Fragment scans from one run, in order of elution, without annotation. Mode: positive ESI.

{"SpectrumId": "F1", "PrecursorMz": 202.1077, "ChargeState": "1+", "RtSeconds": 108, "mz": [84.0447, 98.0602, 99.0443, 110.0604, 111.0443, 126.0552, 128.0708, 140.0709, 142.0866, 202.1072], "intensity": [100, 35, 27, 20, 20, 90, 20, 39, 30, 28]}

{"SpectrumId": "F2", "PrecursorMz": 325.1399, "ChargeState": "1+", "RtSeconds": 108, "mz": [140.0710, 168.0657, 261.1234, 262.1083, 279.1341, 289.1180, 307.0922, 307.1284, 308.1145, 325.1407], "intensity": [7, 4, 7, 5, 8, 14, 8, 42, 9, 100]}

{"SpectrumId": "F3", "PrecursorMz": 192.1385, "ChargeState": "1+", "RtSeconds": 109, "mz": [99.0442, 100.0758, 119.0494, 133.0652, 146.0601, 146.0968, 150.0914, 174.0916, 174.1278, 192.1386], "intensity": [1, 2, 28, 2, 1, 1, 1, 3, 2, 100]}

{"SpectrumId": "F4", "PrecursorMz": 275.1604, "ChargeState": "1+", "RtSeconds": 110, "mz": [139.0869, 140.0708, 154.0866, 163.0870, 181.0975, 183.1133, 201.1239, 215.1393, 233.1500, 275.1600], "intensity": [100, 4, 25, 33, 44, 10, 7, 12, 21, 11]}

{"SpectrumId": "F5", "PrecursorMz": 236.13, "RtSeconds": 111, "mz": [86.0603, 99.0444, 117.0548, 126.0550, 159.0655, 190.0864, 192.1028, 218.0827, 218.1182, 236.1286], "intensity": [3, 3, 4, 2, 95, 3, 2, 3, 10, 100]}

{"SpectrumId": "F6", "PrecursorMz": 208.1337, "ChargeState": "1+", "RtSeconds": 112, "mz": [79.0545, 103.0543, 107.0492, 131.0493, 149.0599, 190.0864, 208.1336], "intensity": [2, 15, 11, 35, 10, 2, 100]}

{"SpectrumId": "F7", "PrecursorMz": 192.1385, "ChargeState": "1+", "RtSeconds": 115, "mz": [91.0543, 100.0760, 119.0494, 128.1070, 132.0117, 133.0650, 146.0968, 174.0915, 174.1277, 192.1386], "intensity": [1, 2, 24, 1, 1, 1, 1, 3, 2, 100]}

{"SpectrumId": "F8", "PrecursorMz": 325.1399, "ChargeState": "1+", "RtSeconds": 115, "mz": [140.0706, 168.0658, 237.0878, 279.1343, 280.1164, 289.1182, 307.0923, 307.1290, 308.1154, 325.1405], "intensity": [9, 6, 6, 10, 6, 20, 8, 36, 10, 100]}

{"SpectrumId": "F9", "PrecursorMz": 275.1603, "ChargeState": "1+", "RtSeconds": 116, "mz": [86.0968, 139.0867, 154.0863, 162.0764, 163.0871, 181.0976, 215.1411, 233.1501, 257.1280, 257.1524], "intensity": [16, 100, 24, 11, 33, 51, 12, 21, 13, 13]}

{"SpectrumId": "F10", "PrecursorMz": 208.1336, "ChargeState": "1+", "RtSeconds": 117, "mz": [79.0545, 103.0544, 107.0493, 131.0493, 149.0600, 190.0865, 208.1335], "intensity": [2, 15, 11, 34, 11, 1, 100]}

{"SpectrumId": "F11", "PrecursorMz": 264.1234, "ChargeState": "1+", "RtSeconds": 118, "mz": [84.0446, 126.0552, 140.0709, 154.0501, 196.0608, 214.1076, 218.1181, 232.1182, 246.1126, 264.1237], "intensity": [5, 9, 3, 3, 3, 3, 3, 3, 15, 100]}

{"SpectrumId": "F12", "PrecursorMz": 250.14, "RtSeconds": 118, "mz": [126.0554, 176.1072, 190.0849, 190.1226, 204.1018, 204.1384, 206.1167, 232.0970, 232.1333, 250.1423], "intensity": [1, 2, 1, 2, 1, 2, 1, 5, 5, 100]}

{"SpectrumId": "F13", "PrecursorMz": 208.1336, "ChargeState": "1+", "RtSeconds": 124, "mz": [79.0545, 103.0543, 107.0493, 131.0493, 149.0599, 208.1335], "intensity": [2, 14, 11, 35, 11, 100]}

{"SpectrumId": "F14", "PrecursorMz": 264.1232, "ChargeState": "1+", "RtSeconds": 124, "mz": [84.0446, 126.0552, 128.0708, 140.0708, 160.1119, 188.1284, 214.1076, 218.1182, 246.1126, 264.1236], "intensity": [2, 5, 3, 5, 3, 2, 4, 4, 19, 100]}

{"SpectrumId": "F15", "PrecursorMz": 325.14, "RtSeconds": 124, "mz": [105.0700, 122.0965, 261.1218, 262.1066, 279.1342, 289.1183, 307.0914, 307.1291, 308.1115, 325.1404], "intensity": [5, 5, 6, 5, 9, 11, 7, 34, 8, 100]}

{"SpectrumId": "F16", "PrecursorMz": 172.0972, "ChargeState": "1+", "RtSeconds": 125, "mz": [85.0650, 95.0493, 96.0445, 98.0602, 110.0602, 112.0759, 113.0598, 130.0864, 154.0865, 172.0972], "intensity": [12, 8, 72, 9, 9, 19, 62, 5, 30, 100]}

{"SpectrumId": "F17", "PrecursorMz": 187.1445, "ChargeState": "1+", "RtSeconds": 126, "mz": [86.0966, 88.0216, 99.0442, 111.0443, 127.0400, 128.1071, 145.1337, 169.0501, 169.1339, 187.1439], "intensity": [64, 2, 3, 2, 5, 82, 100, 3, 4, 24]}

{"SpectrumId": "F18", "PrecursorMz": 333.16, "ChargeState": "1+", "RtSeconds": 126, "mz": [116.0708, 176.0707, 218.0929, 270.1239, 272.1383, 288.1345, 298.1194, 301.1425, 315.1440, 316.1276], "intensity": [18, 4, 74, 100, 5, 31, 9, 4, 24, 4]}

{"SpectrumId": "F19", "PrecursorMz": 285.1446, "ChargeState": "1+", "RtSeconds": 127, "mz": [189.1029, 195.1131, 208.1210, 209.1287, 211.1085, 226.1314, 235.1082, 239.1392, 255.1345, 285.1461], "intensity": [18, 9, 22, 17, 19, 13, 100, 24, 22, 98]}

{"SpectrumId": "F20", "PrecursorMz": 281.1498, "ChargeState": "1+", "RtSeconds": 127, "mz": [123.0796, 135.0445, 150.0552, 221.1307, 235.1100, 245.1289, 263.1042, 263.1390, 264.1216, 281.1497], "intensity": [1, 1, 2, 1, 1, 28, 2, 24, 1, 100]}

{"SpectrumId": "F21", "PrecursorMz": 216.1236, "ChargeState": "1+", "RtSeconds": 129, "mz": [98.0602, 113.0598, 124.0759, 125.0599, 140.0708, 142.0866, 154.1229, 156.1022, 184.0971, 216.1231], "intensity": [15, 6, 5, 5, 10, 5, 12, 6, 5, 100]}

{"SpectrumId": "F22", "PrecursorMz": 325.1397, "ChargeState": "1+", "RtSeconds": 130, "mz": [262.1078, 263.1399, 275.1032, 279.1342, 289.1173, 293.1136, 307.0924, 307.1287, 308.1150, 325.1406], "intensity": [5, 5, 7, 7, 9, 6, 6, 44, 8, 100]}

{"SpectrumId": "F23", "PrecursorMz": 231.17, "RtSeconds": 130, "mz": [83.0494, 86.0966, 88.0396, 90.0551, 114.0915, 131.1181, 145.0975, 213.1600, 214.1441, 231.1712], "intensity": [5, 37, 6, 6, 95, 27, 4, 27, 15, 100]}

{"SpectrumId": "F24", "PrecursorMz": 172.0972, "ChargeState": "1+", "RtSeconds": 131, "mz": [85.0650, 95.0493, 96.0445, 98.0602, 110.0602, 112.0758, 113.0599, 140.1072, 154.0864, 172.0972], "intensity": [12, 8, 71, 10, 9, 26, 55, 6, 32, 100]}

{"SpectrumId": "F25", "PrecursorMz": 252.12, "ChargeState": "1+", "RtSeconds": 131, "mz": [162.0917, 178.0862, 188.1071, 206.0815, 206.1175, 216.1023, 234.0752, 234.1128, 234.1507, 252.1234], "intensity": [2, 2, 4, 6, 5, 4, 4, 100, 3, 38]}

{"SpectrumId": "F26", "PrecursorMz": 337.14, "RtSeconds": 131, "mz": [177.0951, 275.1396, 291.1339, 301.1181, 305.1126, 319.0910, 319.1297, 319.1674, 320.1165, 337.1403], "intensity": [5, 4, 6, 9, 5, 4, 27, 5, 6, 100]}

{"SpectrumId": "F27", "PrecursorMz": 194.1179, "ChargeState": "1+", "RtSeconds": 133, "mz": [102.0551, 103.0544, 107.0493, 131.0494, 135.0442, 148.1123, 151.0505, 176.1073, 177.0660, 194.1181], "intensity": [3, 4, 4, 7, 6, 100, 3, 21, 3, 84]}

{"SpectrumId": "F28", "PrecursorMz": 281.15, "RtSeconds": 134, "mz": [182.0805, 207.1144, 235.1114, 235.1449, 245.1294, 263.1036, 263.1396, 264.0858, 264.1204, 281.1508], "intensity": [2, 3, 2, 2, 11, 6, 20, 2, 2, 100]}

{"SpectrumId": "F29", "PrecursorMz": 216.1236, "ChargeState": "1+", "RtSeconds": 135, "mz": [98.0602, 113.0599, 124.0759, 125.0599, 140.0708, 142.0865, 156.1021, 166.0866, 184.0971, 216.1227], "intensity": [100, 47, 22, 27, 67, 27, 39, 18, 28, 67]}

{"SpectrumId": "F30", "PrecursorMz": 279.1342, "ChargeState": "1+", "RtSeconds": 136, "mz": [97.0287, 149.0237, 170.0810, 202.1075, 216.1026, 234.1130, 247.1079, 261.1240, 262.1071, 279.1354], "intensity": [3, 5, 4, 3, 3, 3, 3, 14, 5, 100]}

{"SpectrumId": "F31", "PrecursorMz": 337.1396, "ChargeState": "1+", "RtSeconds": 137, "mz": [273.1219, 275.1387, 277.1186, 287.1027, 291.1337, 301.1179, 305.1122, 319.0913, 319.1287, 337.1399], "intensity": [4, 6, 4, 4, 5, 11, 6, 4, 26, 100]}

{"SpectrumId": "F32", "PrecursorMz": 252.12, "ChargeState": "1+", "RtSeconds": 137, "mz": [188.1072, 192.1009, 206.0813, 206.1179, 216.1025, 220.0971, 234.0755, 234.1129, 234.1510, 252.1236], "intensity": [3, 2, 2, 4, 5, 3, 4, 100, 3, 39]}

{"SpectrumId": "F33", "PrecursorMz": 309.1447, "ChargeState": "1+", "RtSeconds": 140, "mz": [246.1133, 249.1258, 263.1029, 263.1394, 273.1238, 277.1184, 291.0988, 291.1345, 292.1196, 309.1458], "intensity": [2, 3, 3, 4, 5, 4, 7, 29, 5, 100]}

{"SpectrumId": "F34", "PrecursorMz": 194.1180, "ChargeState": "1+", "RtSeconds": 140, "mz": [134.0966, 135.0443, 136.0759, 137.0837, 148.1124, 162.0916, 166.0866, 176.1074, 176.1428, 194.1179], "intensity": [3, 9, 4, 3, 16, 6, 4, 34, 7, 100]}

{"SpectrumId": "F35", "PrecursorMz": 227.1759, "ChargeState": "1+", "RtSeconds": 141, "mz": [79.0545, 96.0808, 97.0649, 113.1074, 114.0915, 115.0754, 209.1651, 227.1756], "intensity": [2, 21, 1, 4, 15, 1, 24, 100]}

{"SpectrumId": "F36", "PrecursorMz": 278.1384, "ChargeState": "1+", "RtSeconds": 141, "mz": [101.0601, 115.0755, 126.0553, 128.0708, 158.0815, 170.0815, 204.0861, 232.1344, 260.1284, 278.1401], "intensity": [2, 5, 2, 2, 26, 2, 2, 3, 5, 100]}

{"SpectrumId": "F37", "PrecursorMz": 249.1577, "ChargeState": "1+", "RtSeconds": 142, "mz": [127.0391, 176.1071, 188.1441, 203.1202, 203.1558, 214.1229, 217.0985, 231.1150, 231.1495, 249.1575], "intensity": [1, 1, 1, 1, 1, 2, 1, 4, 22, 100]}

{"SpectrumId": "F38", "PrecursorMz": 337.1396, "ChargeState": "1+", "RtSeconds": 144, "mz": [273.1213, 275.1401, 291.1338, 293.1501, 301.1184, 305.1135, 319.0916, 319.1286, 320.1170, 337.1401], "intensity": [4, 6, 8, 5, 10, 5, 5, 32, 5, 100]}

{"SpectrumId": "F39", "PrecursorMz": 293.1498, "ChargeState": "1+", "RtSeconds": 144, "mz": [85.0287, 108.0809, 135.0917, 136.0759, 139.0391, 247.1457, 263.1396, 275.1028, 275.1386, 293.1499], "intensity": [2, 2, 2, 3, 3, 2, 3, 3, 6, 100]}

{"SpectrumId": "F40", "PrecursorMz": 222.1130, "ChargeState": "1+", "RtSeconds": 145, "mz": [91.0544, 130.0865, 147.0681, 148.0760, 161.0840, 162.0914, 176.1074, 204.1024, 204.1401, 222.1133], "intensity": [20, 4, 10, 4, 6, 2, 50, 75, 3, 100]}

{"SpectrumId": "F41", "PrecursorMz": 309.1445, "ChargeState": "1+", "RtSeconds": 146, "mz": [81.0701, 119.0857, 247.1447, 263.1388, 273.1229, 277.1188, 291.0990, 291.1340, 292.1192, 309.1457], "intensity": [5, 4, 6, 5, 7, 5, 8, 28, 7, 100]}

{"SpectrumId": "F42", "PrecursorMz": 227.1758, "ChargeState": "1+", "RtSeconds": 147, "mz": [79.0545, 96.0809, 97.0650, 113.1075, 114.0915, 115.0755, 209.1653, 227.1758], "intensity": [2, 20, 1, 4, 14, 1, 23, 100]}

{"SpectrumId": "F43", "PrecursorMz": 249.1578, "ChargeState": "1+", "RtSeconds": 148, "mz": [186.1280, 188.1446, 214.1231, 231.1166, 231.1498, 249.1584], "intensity": [2, 3, 6, 6, 74, 100]}

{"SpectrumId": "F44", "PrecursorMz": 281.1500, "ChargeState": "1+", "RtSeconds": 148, "mz": [123.0795, 165.0778, 193.0986, 195.1133, 245.1292, 249.1246, 263.1069, 263.1395, 264.1228, 281.1508], "intensity": [4, 3, 2, 3, 19, 3, 6, 23, 3, 100]}

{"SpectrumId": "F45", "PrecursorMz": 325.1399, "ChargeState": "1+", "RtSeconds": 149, "mz": [195.0801, 261.1230, 275.1036, 279.1343, 289.1191, 293.1136, 293.1619, 307.1300, 308.1113, 325.1406], "intensity": [6, 7, 9, 22, 13, 10, 8, 43, 10, 100]}

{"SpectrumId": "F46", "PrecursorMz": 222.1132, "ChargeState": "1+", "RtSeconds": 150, "mz": [147.0681, 148.0759, 160.0757, 161.0840, 176.1074, 178.1230, 189.0787, 204.1024, 204.1400, 222.1132], "intensity": [13, 4, 2, 8, 69, 2, 2, 89, 3, 100]}

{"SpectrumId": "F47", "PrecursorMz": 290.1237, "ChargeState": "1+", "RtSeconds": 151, "mz": [84.0446, 96.0445, 98.0602, 109.0285, 126.0552, 138.0552, 144.0658, 168.0658, 186.0765], "intensity": [5, 6, 7, 3, 17, 100, 20, 17, 10]}

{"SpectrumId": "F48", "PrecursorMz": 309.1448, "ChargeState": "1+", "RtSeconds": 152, "mz": [157.1015, 247.1443, 259.1071, 263.1053, 273.1236, 277.1190, 291.0982, 291.1343, 292.1195, 309.1456], "intensity": [3, 5, 4, 3, 6, 6, 6, 27, 6, 100]}

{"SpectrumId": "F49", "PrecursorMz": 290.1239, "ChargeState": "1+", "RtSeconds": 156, "mz": [84.0447, 96.0446, 98.0603, 109.0287, 126.0553, 138.0553, 144.0659, 168.0659, 186.0765], "intensity": [4, 6, 6, 3, 17, 100, 21, 16, 11]}

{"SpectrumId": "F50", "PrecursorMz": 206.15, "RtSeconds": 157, "mz": [86.0603, 121.1015, 132.0447, 145.0843, 146.0604, 147.0638, 157.0504, 178.0503, 188.1075, 189.0745], "intensity": [4, 8, 5, 5, 8, 25, 4, 100, 17, 39]}

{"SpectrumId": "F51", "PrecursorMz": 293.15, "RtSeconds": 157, "mz": [87.0443, 157.0864, 216.1235, 247.1102, 247.1452, 257.1284, 261.1231, 275.1035, 275.1395, 293.1511], "intensity": [2, 7, 3, 2, 8, 2, 3, 5, 17, 100]}

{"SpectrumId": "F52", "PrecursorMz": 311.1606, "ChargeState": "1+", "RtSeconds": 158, "mz": [86.0968, 138.0554, 179.1185, 249.1604, 275.1393, 293.1135, 293.1501, 294.0979, 294.1360, 311.1613], "intensity": [9, 7, 15, 11, 13, 11, 17, 7, 4, 100]}

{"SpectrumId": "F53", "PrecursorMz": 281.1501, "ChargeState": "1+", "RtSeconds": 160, "mz": [124.0760, 147.0921, 165.1030, 235.1457, 245.1290, 249.1238, 263.1045, 263.1396, 264.1227, 281.1507], "intensity": [4, 4, 3, 4, 7, 3, 5, 25, 6, 100]}

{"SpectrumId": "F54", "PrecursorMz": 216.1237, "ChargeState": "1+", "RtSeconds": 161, "mz": [86.0603, 97.0650, 124.0761, 125.0601, 128.0709, 139.0758, 142.0865, 157.0864, 170.0813, 216.1231], "intensity": [25, 21, 23, 53, 23, 24, 29, 71, 20, 100]}

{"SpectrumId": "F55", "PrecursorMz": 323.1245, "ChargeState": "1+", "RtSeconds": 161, "mz": [187.0874, 255.0768, 273.0873, 277.1179, 287.1032, 291.0982, 291.1329, 305.1135, 305.1497, 323.1242], "intensity": [10, 14, 21, 6, 30, 52, 6, 31, 12, 100]}

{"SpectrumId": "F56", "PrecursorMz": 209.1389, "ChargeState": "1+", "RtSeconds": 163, "mz": [89.0599, 103.0756, 133.0862, 147.1017, 149.0605, 163.0755, 163.1241, 168.0659, 191.0899, 191.1259], "intensity": [63, 100, 19, 6, 3, 3, 3, 5, 5, 4]}

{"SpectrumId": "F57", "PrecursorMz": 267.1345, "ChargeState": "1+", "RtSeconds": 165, "mz": [90.0552, 99.0443, 203.1193, 221.1303, 222.1127, 231.1138, 235.1083, 249.1241, 250.1075, 267.1345], "intensity": [2, 3, 6, 6, 2, 25, 4, 51, 5, 100]}

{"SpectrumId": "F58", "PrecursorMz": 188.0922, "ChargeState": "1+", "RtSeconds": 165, "mz": [82.0290, 86.0603, 96.0446, 114.0552, 128.0708, 142.0502, 142.0866, 146.0814, 156.0658, 188.0923], "intensity": [5, 21, 18, 44, 100, 4, 4, 83, 38, 9]}

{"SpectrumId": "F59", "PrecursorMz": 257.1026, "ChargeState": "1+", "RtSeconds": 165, "mz": [81.0339, 115.0393, 123.0443, 141.0549, 151.0394, 155.0706, 169.0500, 197.0810, 225.0760, 257.1020], "intensity": [27, 24, 100, 28, 37, 25, 23, 55, 42, 45]}

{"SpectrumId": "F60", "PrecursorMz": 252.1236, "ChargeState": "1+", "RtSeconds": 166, "mz": [105.0701, 188.1072, 190.0864, 190.1232, 206.1178, 208.0977, 216.1028, 220.0975, 234.1130, 252.1235], "intensity": [60, 12, 14, 8, 18, 15, 18, 10, 100, 85]}

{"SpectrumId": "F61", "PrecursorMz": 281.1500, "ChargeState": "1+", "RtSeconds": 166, "mz": [147.0920, 165.1028, 231.1138, 235.1457, 245.1284, 249.1241, 263.1047, 263.1395, 264.1234, 281.1502], "intensity": [24, 6, 3, 2, 2, 2, 2, 16, 2, 100]}

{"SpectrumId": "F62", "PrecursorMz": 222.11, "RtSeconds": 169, "mz": [91.0545, 148.0762, 161.0840, 162.0915, 163.0758, 176.1074, 190.0867, 204.1025, 204.1393, 222.1133], "intensity": [3, 3, 10, 5, 6, 18, 40, 45, 3, 100]}

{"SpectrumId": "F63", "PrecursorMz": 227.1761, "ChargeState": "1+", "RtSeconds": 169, "mz": [83.0858, 100.1123, 209.1654, 227.1759], "intensity": [4, 100, 32, 43]}

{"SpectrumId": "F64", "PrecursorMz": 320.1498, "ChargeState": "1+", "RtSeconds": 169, "mz": [202.1232, 202.1593, 230.1545, 240.1388, 246.1496, 256.1343, 258.1494, 276.1597, 302.1426, 320.1500], "intensity": [7, 4, 58, 4, 11, 2, 21, 10, 3, 100]}

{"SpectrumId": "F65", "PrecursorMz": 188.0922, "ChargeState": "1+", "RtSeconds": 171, "mz": [82.0290, 86.0603, 96.0445, 98.0602, 114.0552, 128.0708, 129.0547, 146.0814, 156.0657, 188.0921], "intensity": [5, 20, 18, 3, 43, 100, 3, 83, 41, 9]}

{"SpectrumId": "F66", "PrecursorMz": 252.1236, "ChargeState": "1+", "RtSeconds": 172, "mz": [105.0702, 141.0549, 185.0450, 188.1074, 206.1180, 216.1025, 216.1219, 220.0973, 234.1129, 252.1235], "intensity": [100, 14, 6, 7, 25, 18, 5, 5, 50, 71]}

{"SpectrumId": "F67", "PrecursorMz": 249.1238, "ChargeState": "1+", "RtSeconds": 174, "mz": [188.0943, 189.1035, 203.1198, 216.0900, 231.1135, 231.1508, 249.1244], "intensity": [4, 6, 7, 8, 100, 3, 53]}

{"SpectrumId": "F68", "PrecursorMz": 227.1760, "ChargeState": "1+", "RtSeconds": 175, "mz": [83.0858, 100.1123, 209.1654, 227.1759], "intensity": [4, 100, 32, 50]}

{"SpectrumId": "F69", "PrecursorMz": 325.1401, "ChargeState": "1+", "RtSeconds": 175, "mz": [261.1225, 262.1083, 279.1352, 280.1178, 289.1159, 293.1156, 307.1287, 307.1666, 308.1142, 325.1404], "intensity": [15, 15, 24, 14, 14, 21, 50, 20, 21, 100]}

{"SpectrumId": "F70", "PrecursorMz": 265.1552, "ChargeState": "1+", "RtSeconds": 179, "mz": [120.0811, 174.0920, 203.1197, 219.1148, 219.1501, 229.1356, 233.1291, 247.1101, 247.1447, 265.1559], "intensity": [25, 2, 2, 2, 14, 2, 3, 9, 50, 100]}

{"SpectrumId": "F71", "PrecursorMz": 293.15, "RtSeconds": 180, "mz": [85.0287, 127.0393, 127.0505, 162.0919, 215.1205, 247.1469, 261.1243, 275.1041, 275.1394, 293.1509], "intensity": [3, 3, 3, 5, 2, 2, 6, 4, 20, 100]}

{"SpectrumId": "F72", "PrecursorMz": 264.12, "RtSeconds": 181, "mz": [177.1028, 200.1073, 203.0937, 204.1023, 218.1180, 228.1022, 232.0979, 246.1127, 246.1491, 264.1235], "intensity": [4, 3, 3, 3, 12, 3, 6, 93, 4, 100]}

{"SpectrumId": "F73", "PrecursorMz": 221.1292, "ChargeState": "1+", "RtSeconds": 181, "mz": [94.0655, 97.0288, 111.0444, 129.0549, 160.0997, 161.0968, 175.1237, 188.0949, 203.1184, 221.1299], "intensity": [3, 4, 6, 8, 3, 4, 10, 5, 94, 100]}

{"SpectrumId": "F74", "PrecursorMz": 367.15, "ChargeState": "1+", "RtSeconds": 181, "mz": [215.1070, 289.1169, 303.1274, 307.1289, 317.1130, 331.1258, 335.1240, 349.1393, 350.1241, 367.1504], "intensity": [11, 15, 14, 13, 31, 14, 33, 54, 19, 100]}

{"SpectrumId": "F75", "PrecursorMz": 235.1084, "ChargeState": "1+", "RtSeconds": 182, "mz": [115.0392, 130.0654, 132.0446, 157.0764, 158.0604, 175.0870, 186.0554, 217.0982, 218.0818, 235.1085], "intensity": [4, 17, 9, 10, 37, 100, 4, 11, 7, 35]}

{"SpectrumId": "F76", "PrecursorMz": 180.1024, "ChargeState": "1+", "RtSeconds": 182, "mz": [120.0811, 121.0651, 138.0914, 148.0762, 152.1074, 162.0552, 162.0912, 162.1282, 163.0393, 180.1022], "intensity": [78, 4, 3, 5, 11, 12, 6, 8, 4, 100]}

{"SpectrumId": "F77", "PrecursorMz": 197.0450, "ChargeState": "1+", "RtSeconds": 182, "mz": [95.0494, 107.0858, 123.0444, 151.0394, 151.0757, 165.0186, 169.0500, 179.0343, 179.1071, 197.0448], "intensity": [17, 12, 24, 60, 15, 13, 28, 97, 20, 100]}

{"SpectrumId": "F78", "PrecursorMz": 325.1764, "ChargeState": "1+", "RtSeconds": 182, "mz": [124.0761, 136.0761, 153.1027, 155.0707, 218.1183, 278.1392, 293.1139, 307.1288, 307.1663, 325.1791], "intensity": [17, 100, 63, 16, 22, 44, 17, 23, 20, 91]}

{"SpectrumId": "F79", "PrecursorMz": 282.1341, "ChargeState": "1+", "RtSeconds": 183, "mz": [111.0807, 204.1025, 215.0923, 218.1173, 236.1282, 246.1127, 250.1069, 264.0877, 264.1236, 282.1351], "intensity": [30, 18, 15, 11, 13, 12, 11, 15, 87, 100]}

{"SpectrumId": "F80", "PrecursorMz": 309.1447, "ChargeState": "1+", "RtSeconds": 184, "mz": [230.1183, 231.1135, 247.1448, 263.1389, 265.1551, 277.1185, 291.0975, 291.1342, 292.1187, 309.1452], "intensity": [8, 7, 12, 9, 21, 13, 11, 25, 8, 100]}

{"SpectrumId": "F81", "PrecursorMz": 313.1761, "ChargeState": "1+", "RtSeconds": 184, "mz": [137.1076, 149.1076, 161.1077, 173.1079, 179.1186, 191.1189, 253.1555, 271.1657, 295.1652, 313.1772], "intensity": [21, 15, 29, 7, 12, 9, 8, 12, 30, 100]}

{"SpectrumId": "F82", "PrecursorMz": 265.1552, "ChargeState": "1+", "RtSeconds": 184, "mz": [177.1032, 219.1501, 229.1352, 233.1287, 247.1157, 247.1446, 265.1551], "intensity": [2, 21, 2, 2, 4, 74, 100]}

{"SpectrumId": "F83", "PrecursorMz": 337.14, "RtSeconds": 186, "mz": [111.0444, 139.0392, 169.0500, 291.1319, 301.1185, 305.1135, 305.1503, 319.1288, 319.1656, 337.1398], "intensity": [8, 11, 16, 9, 22, 16, 8, 37, 12, 100]}

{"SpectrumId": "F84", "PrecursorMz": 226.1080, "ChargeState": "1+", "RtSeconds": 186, "mz": [81.0703, 109.0651, 137.0601, 165.0553, 180.1018, 194.0451, 208.0974, 208.1336, 209.0814, 226.1081], "intensity": [5, 4, 83, 4, 7, 10, 91, 8, 13, 100]}

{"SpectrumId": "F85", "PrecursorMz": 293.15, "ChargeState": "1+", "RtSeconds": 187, "mz": [130.0867, 206.1044, 233.1319, 247.1469, 248.1282, 261.1239, 265.1557, 275.1058, 275.1396, 293.1508], "intensity": [3, 4, 2, 4, 2, 8, 3, 5, 16, 100]}

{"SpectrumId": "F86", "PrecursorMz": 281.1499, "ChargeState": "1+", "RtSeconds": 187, "mz": [99.0443, 189.1030, 203.1192, 231.1137, 235.1453, 236.1286, 249.1240, 263.1396, 264.1234, 281.1504], "intensity": [3, 16, 6, 5, 5, 2, 9, 63, 4, 100]}

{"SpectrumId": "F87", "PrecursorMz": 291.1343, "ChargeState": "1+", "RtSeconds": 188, "mz": [187.0872, 188.0707, 231.1134, 245.1286, 255.0777, 259.1082, 273.0869, 273.1234, 273.1605, 291.1349], "intensity": [12, 7, 100, 7, 7, 60, 11, 12, 9, 79]}

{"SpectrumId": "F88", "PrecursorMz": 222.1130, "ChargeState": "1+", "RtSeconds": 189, "mz": [111.0443, 115.0754, 152.0705, 161.0840, 162.0916, 176.1072, 190.0865, 204.1023, 204.1379, 222.1131], "intensity": [5, 4, 6, 7, 7, 26, 9, 100, 15, 98]}

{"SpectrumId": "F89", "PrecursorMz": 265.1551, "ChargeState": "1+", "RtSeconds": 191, "mz": [201.1409, 219.1140, 220.0974, 229.1347, 233.0934, 233.1292, 247.1093, 247.1444, 248.1277, 265.1556], "intensity": [2, 2, 3, 22, 6, 4, 7, 46, 3, 100]}

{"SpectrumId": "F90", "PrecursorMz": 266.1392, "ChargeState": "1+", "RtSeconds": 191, "mz": [113.0598, 188.1074, 202.1232, 206.1178, 220.0971, 230.1182, 234.1128, 248.0923, 248.1280, 266.1396], "intensity": [7, 7, 8, 7, 7, 15, 22, 10, 75, 100]}

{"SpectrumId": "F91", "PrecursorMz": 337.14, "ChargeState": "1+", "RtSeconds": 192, "mz": [246.1128, 277.1180, 287.1030, 291.1339, 305.1135, 305.1497, 319.1292, 319.1656, 320.1163, 337.1396], "intensity": [12, 10, 15, 12, 27, 13, 40, 14, 8, 100]}

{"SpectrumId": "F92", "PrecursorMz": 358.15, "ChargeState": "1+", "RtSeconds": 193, "mz": [87.0443, 89.0600, 103.0392, 133.0861, 147.0656, 277.1077, 295.1185, 305.1025, 323.1133, 341.1230], "intensity": [22, 62, 100, 47, 25, 31, 27, 41, 58, 42]}

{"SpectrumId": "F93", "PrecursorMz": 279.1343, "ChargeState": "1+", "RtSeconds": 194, "mz": [147.0920, 188.0946, 203.1183, 229.0977, 233.1306, 247.1082, 261.1236, 279.1344], "intensity": [100, 3, 13, 3, 2, 28, 5, 25]}

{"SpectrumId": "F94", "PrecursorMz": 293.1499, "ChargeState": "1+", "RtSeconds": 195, "mz": [130.0866, 136.0761, 141.1389, 154.0501, 169.1340, 213.1239, 243.1133, 261.1241, 275.1393, 293.1506], "intensity": [13, 6, 5, 5, 6, 17, 7, 11, 16, 100]}

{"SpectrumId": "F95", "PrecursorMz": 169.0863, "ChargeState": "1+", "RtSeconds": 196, "mz": [81.0702, 95.0493, 97.0286, 109.0286, 109.0650, 111.0442, 123.0806, 141.0548, 151.0757, 169.0862], "intensity": [4, 6, 6, 9, 20, 100, 10, 6, 9, 62]}

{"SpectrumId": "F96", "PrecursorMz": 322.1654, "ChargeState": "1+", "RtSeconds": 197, "mz": [230.1546, 244.0967, 258.1498, 276.1240, 276.1601, 286.1445, 290.1039, 304.1198, 304.1554, 322.1655], "intensity": [4, 2, 2, 3, 3, 1, 2, 3, 4, 100]}

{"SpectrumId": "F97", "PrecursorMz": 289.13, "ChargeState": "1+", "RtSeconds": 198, "mz": [197.0448, 197.1087, 210.0789, 225.1028, 243.0133, 243.1166, 245.1290, 257.1292, 271.1081, 271.1425], "intensity": [4, 5, 4, 4, 3, 4, 22, 4, 100, 8]}

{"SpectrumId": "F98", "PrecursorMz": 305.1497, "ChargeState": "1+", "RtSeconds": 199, "mz": [115.0755, 227.1208, 244.1203, 245.1291, 255.1133, 258.0999, 273.1237, 287.1021, 287.1388, 305.1503], "intensity": [5, 2, 4, 28, 4, 2, 100, 3, 9, 87]}

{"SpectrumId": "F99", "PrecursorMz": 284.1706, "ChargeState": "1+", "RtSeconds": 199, "mz": [87.0443, 89.0599, 117.0548, 131.0704, 133.0861, 161.0811, 207.1231, 267.1441], "intensity": [3, 18, 100, 2, 16, 5, 2, 19]}

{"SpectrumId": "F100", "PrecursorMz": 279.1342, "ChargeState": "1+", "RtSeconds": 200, "mz": [147.0917, 216.1029, 229.0977, 233.1284, 234.1126, 247.1089, 247.1446, 261.1238, 261.1598, 279.1348], "intensity": [16, 6, 10, 6, 8, 15, 9, 22, 8, 100]}

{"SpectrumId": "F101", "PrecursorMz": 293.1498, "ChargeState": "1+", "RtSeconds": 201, "mz": [130.0865, 136.0760, 138.0915, 203.1187, 247.1442, 249.1238, 261.1239, 275.1392, 276.1233, 293.1503], "intensity": [19, 8, 4, 5, 5, 5, 12, 40, 4, 100]}

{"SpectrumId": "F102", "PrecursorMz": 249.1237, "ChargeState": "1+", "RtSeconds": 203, "mz": [175.0874, 188.1075, 189.1028, 190.1103, 203.1182, 205.1340, 214.0867, 217.0981, 231.1136, 249.1240], "intensity": [4, 14, 17, 15, 65, 8, 6, 4, 18, 100]}

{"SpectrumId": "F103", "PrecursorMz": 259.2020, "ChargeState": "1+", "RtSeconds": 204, "mz": [96.0810, 100.0759, 114.0916, 129.0912, 142.0324, 146.1178, 181.0498, 227.1756, 242.1755, 259.2025], "intensity": [6, 6, 77, 21, 11, 46, 24, 8, 89, 100]}

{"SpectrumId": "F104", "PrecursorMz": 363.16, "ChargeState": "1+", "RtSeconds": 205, "mz": [101.0599, 229.0977, 257.0916, 271.1088, 303.1337, 317.1469, 331.1291, 345.1441, 345.1833, 363.1559], "intensity": [6, 6, 6, 4, 32, 5, 100, 13, 5, 82]}

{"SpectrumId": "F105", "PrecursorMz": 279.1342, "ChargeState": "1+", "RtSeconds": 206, "mz": [149.0234, 163.0869, 202.1232, 219.0295, 230.0819, 247.1086, 247.1448, 261.1245, 261.1608, 279.1350], "intensity": [8, 18, 13, 10, 8, 23, 29, 26, 16, 100]}

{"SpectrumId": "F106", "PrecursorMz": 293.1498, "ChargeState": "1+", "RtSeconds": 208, "mz": [85.0286, 127.0392, 233.1303, 247.1453, 249.1607, 257.1306, 261.1237, 275.1394, 276.1238, 293.1503], "intensity": [3, 3, 3, 8, 3, 3, 21, 37, 3, 100]}

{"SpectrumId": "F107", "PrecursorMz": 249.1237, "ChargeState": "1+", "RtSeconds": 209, "mz": [175.0874, 188.1074, 189.1027, 190.1103, 203.1182, 205.1340, 214.0867, 231.0292, 231.1135, 249.1239], "intensity": [3, 13, 17, 15, 59, 8, 6, 2, 14, 100]}

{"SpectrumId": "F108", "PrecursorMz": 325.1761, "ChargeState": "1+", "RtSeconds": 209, "mz": [124.0759, 179.1182, 263.1757, 289.1548, 293.1135, 293.1504, 307.1279, 307.1653, 308.1136, 325.1767], "intensity": [8, 45, 35, 20, 10, 6, 10, 16, 6, 100]}

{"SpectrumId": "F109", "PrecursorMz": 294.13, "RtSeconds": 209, "mz": [138.1278, 188.1066, 202.1227, 216.1024, 230.1180, 248.1276, 258.1122, 262.1071, 276.1226, 294.1335], "intensity": [7, 3, 3, 4, 20, 13, 5, 7, 100, 72]}

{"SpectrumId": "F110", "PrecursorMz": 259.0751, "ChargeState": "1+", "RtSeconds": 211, "mz": [80.0498, 114.0375, 114.0916, 142.0324, 163.0757, 170.0273, 181.0862, 199.0543, 227.0492, 259.0751], "intensity": [4, 8, 3, 100, 3, 26, 3, 6, 5, 6]}

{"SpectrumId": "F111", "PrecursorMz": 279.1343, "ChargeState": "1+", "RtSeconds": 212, "mz": [147.0920, 149.0237, 229.0979, 233.1324, 234.1130, 247.1084, 247.1447, 261.1239, 261.1595, 279.1346], "intensity": [5, 4, 20, 6, 5, 44, 12, 42, 7, 100]}

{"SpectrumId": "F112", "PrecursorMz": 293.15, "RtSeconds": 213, "mz": [85.0286, 136.0760, 190.0864, 204.1386, 247.1458, 248.1285, 261.1239, 275.1394, 276.1233, 293.1503], "intensity": [3, 4, 4, 3, 5, 5, 9, 35, 3, 100]}

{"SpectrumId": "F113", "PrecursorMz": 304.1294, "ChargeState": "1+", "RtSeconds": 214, "mz": [115.0757, 176.0705, 218.0931, 223.0972, 230.1390, 241.1077, 269.1017, 286.1188, 287.1122, 304.1287], "intensity": [4, 3, 11, 4, 10, 4, 6, 100, 4, 74]}

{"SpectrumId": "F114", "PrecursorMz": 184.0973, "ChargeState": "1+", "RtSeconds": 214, "mz": [96.0809, 106.0653, 107.0493, 110.0603, 124.0759, 134.0603, 152.0709, 156.1022, 166.0856, 184.0971], "intensity": [7, 6, 5, 100, 64, 6, 67, 5, 6, 73]}

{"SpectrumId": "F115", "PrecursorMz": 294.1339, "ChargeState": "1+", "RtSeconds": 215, "mz": [155.1068, 202.1230, 216.1026, 230.1179, 244.0969, 248.1281, 258.1118, 262.1049, 276.1229, 294.1336], "intensity": [4, 3, 5, 20, 4, 13, 3, 3, 100, 77]}

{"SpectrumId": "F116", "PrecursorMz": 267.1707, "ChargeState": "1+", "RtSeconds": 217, "mz": [101.0599, 111.0443, 125.0600, 129.0548, 139.0392, 143.0705, 203.1549, 231.1498, 249.1602, 267.1706], "intensity": [15, 29, 12, 25, 14, 25, 10, 43, 25, 100]}

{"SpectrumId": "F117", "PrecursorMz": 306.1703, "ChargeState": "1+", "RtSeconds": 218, "mz": [96.0810, 205.0862, 228.1389, 256.1340, 260.1654, 262.1807, 274.1451, 288.1257, 288.1599, 306.1704], "intensity": [9, 3, 6, 10, 4, 4, 16, 3, 15, 100]}

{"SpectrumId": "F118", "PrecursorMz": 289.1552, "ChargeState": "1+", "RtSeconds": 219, "mz": [86.0967, 116.0709, 144.0659, 176.0922, 214.1105, 229.1346, 242.1058, 257.1290, 271.1083, 289.1565], "intensity": [5, 2, 3, 9, 3, 11, 3, 100, 3, 35]}

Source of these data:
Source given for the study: environmental samples
Acquired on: Q Exactive
Preparation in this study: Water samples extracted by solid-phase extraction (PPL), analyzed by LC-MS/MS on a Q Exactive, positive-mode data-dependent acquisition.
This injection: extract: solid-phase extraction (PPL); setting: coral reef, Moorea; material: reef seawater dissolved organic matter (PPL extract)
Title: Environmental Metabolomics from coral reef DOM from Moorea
